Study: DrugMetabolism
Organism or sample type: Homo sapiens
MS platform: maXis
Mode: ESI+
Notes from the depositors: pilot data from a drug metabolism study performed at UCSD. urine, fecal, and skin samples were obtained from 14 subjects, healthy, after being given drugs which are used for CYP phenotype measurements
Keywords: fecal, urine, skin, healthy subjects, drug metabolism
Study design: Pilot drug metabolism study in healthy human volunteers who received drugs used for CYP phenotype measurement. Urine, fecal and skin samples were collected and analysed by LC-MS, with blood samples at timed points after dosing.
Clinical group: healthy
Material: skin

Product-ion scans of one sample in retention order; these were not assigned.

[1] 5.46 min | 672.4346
#1 [89.056,7%]
#2 [117.084,2%]
#3 [133.084,8%]
#4 [144.074,1%]
#5 [177.109,5%]
#6 [188.103,3%]
#7 [221.139,4%]
#8 [243.114,1%]
#9 [254.145,2%]
#10 [255.265,1%]
#11 [265.167,2%]
#12 [283.176,1%]
#13 [309.276,1%]
#14 [311.294,2%]
#15 [312.305,1%]
#16 [343.320,1%]
#17 [344.318,1%]
#18 [377.214,1%]
#19 [582.467,1%]
#20 [616.713,1%]
#21 [639.931,1%]
#22 [641.024,1%]
#23 [658.706,1%]
#24 [661.434,2%]
#25 [669.509,4%]
#26 [669.897,1%]
#27 [669.958,9%]
#28 [670.089,2%]
#29 [670.375,2%]
#30 [670.460,4%]
#31 [670.526,3%]
#32 [672.434,100%]

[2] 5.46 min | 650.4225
#1 [646.730,6%]
#2 [647.062,4%]
#3 [647.470,100%]
#4 [647.945,3%]
#5 [648.474,43%]
#6 [650.421,73%]

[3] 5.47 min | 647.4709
#1 [89.057,1%]
#2 [133.084,1%]
#3 [166.087,1%]
#4 [177.111,1%]
#5 [210.118,1%]
#6 [311.294,3%]
#7 [337.105,2%]
#8 [487.386,1%]
#9 [631.391,1%]
#10 [639.431,1%]
#11 [639.929,1%]
#12 [644.399,1%]
#13 [644.455,1%]
#14 [645.082,1%]
#15 [645.393,1%]
#16 [645.448,1%]
#17 [647.471,100%]

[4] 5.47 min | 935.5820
#1 [89.055,2%]
#2 [133.087,1%]
#3 [137.110,1%]
#4 [144.075,2%]
#5 [166.090,1%]
#6 [210.120,1%]
#7 [232.131,1%]
#8 [262.191,1%]
#9 [276.155,2%]
#10 [311.297,12%]
#11 [312.303,4%]
#12 [377.221,1%]
#13 [411.362,1%]
#14 [427.366,1%]
#15 [429.371,1%]
#16 [430.372,1%]
#17 [445.363,1%]
#18 [446.383,1%]
#19 [471.347,1%]
#20 [495.310,1%]
#21 [628.911,1%]
#22 [869.543,1%]
#23 [870.033,2%]
#24 [891.564,1%]
#25 [892.061,3%]
#26 [902.580,2%]
#27 [903.084,3%]
#28 [903.571,2%]
#29 [931.544,2%]
#30 [931.657,2%]
#31 [932.559,2%]
#32 [932.645,2%]
#33 [932.696,1%]
#34 [933.101,9%]
#35 [933.601,12%]
#36 [935.582,100%]

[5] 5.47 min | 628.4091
#1 [89.056,3%]
#2 [97.096,1%]
#3 [133.082,2%]
#4 [144.074,1%]
#5 [166.089,2%]
#6 [177.111,2%]
#7 [188.102,1%]
#8 [221.136,1%]
#9 [232.131,1%]
#10 [311.295,4%]
#11 [312.298,1%]
#12 [415.257,1%]
#13 [505.291,1%]
#14 [545.400,2%]
#15 [546.405,1%]
#16 [602.031,1%]
#17 [602.717,1%]
#18 [613.345,1%]
#19 [617.417,1%]
#20 [617.916,1%]
#21 [625.047,1%]
#22 [625.399,1%]
#23 [625.489,1%]
#24 [625.932,3%]
#25 [626.330,1%]
#26 [626.433,5%]
#27 [628.408,100%]

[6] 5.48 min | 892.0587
#1 [89.056,1%]
#2 [133.083,2%]
#3 [177.111,1%]
#4 [221.140,1%]
#5 [232.128,1%]
#6 [291.163,1%]
#7 [311.294,12%]
#8 [312.299,5%]
#9 [313.308,1%]
#10 [321.235,1%]
#11 [343.243,1%]
#12 [377.218,1%]
#13 [858.549,1%]
#14 [859.047,1%]
#15 [859.552,1%]
#16 [880.558,1%]
#17 [881.571,1%]
#18 [888.525,1%]
#19 [888.641,1%]
#20 [889.082,9%]
#21 [889.580,9%]
#22 [890.081,7%]
#23 [892.057,100%]

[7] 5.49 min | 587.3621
#1 [133.084,4%]
#2 [177.112,3%]
#3 [311.296,10%]
#4 [312.299,3%]
#5 [584.383,100%]
#6 [584.885,76%]
#7 [585.385,26%]
#8 [587.360,62%]

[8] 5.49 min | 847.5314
#1 [89.054,1%]
#2 [133.083,1%]
#3 [177.111,1%]
#4 [311.296,11%]
#5 [312.300,3%]
#6 [814.521,1%]
#7 [837.048,1%]
#8 [843.483,1%]
#9 [843.596,1%]
#10 [844.497,1%]
#11 [844.620,1%]
#12 [845.052,11%]
#13 [845.552,12%]
#14 [847.531,100%]

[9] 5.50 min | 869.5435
#1 [89.055,1%]
#2 [102.065,1%]
#3 [127.144,1%]
#4 [133.082,2%]
#5 [166.087,1%]
#6 [177.110,1%]
#7 [187.100,1%]
#8 [210.118,1%]
#9 [221.142,1%]
#10 [267.270,1%]
#11 [311.294,12%]
#12 [312.298,3%]
#13 [313.303,1%]
#14 [343.251,1%]
#15 [377.220,1%]
#16 [395.223,1%]
#17 [523.360,1%]
#18 [551.314,1%]
#19 [804.018,1%]
#20 [825.530,1%]
#21 [826.027,1%]
#22 [826.524,1%]
#23 [836.542,2%]
#24 [837.046,1%]
#25 [847.557,1%]
#26 [859.036,1%]
#27 [859.554,1%]
#28 [865.556,1%]
#29 [866.556,1%]
#30 [866.575,1%]
#31 [867.064,9%]
#32 [867.572,8%]
#33 [867.996,1%]
#34 [869.543,100%]

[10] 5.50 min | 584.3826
#1 [85.096,1%]
#2 [89.056,3%]
#3 [103.049,1%]
#4 [133.081,1%]
#5 [155.098,1%]
#6 [166.086,1%]
#7 [177.107,2%]
#8 [210.113,1%]
#9 [221.133,1%]
#10 [232.129,1%]
#11 [254.144,2%]
#12 [265.166,1%]
#13 [266.250,1%]
#14 [311.296,1%]
#15 [366.269,1%]
#16 [377.213,1%]
#17 [461.272,1%]
#18 [501.379,7%]
#19 [502.371,3%]
#20 [503.385,2%]
#21 [558.018,1%]
#22 [569.312,1%]
#23 [573.405,1%]
#24 [573.900,2%]
#25 [581.349,1%]
#26 [581.462,1%]
#27 [581.905,3%]
#28 [582.410,4%]
#29 [584.383,100%]

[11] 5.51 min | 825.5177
#1 [133.083,2%]
#2 [144.075,1%]
#3 [166.089,1%]
#4 [177.111,1%]
#5 [188.100,1%]
#6 [210.117,1%]
#7 [265.163,1%]
#8 [311.295,12%]
#9 [312.298,3%]
#10 [343.250,1%]
#11 [792.516,1%]
#12 [793.007,1%]
#13 [793.511,1%]
#14 [821.588,1%]
#15 [822.544,1%]
#16 [822.587,1%]
#17 [823.040,12%]
#18 [823.540,11%]
#19 [825.518,100%]

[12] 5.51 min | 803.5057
#1 [89.057,1%]
#2 [133.083,1%]
#3 [177.113,1%]
#4 [188.105,1%]
#5 [210.116,1%]
#6 [311.294,11%]
#7 [312.298,2%]
#8 [343.247,1%]
#9 [792.509,1%]
#10 [799.453,1%]
#11 [799.580,1%]
#12 [800.460,1%]
#13 [800.600,1%]
#14 [801.028,7%]
#15 [801.525,9%]
#16 [803.504,100%]
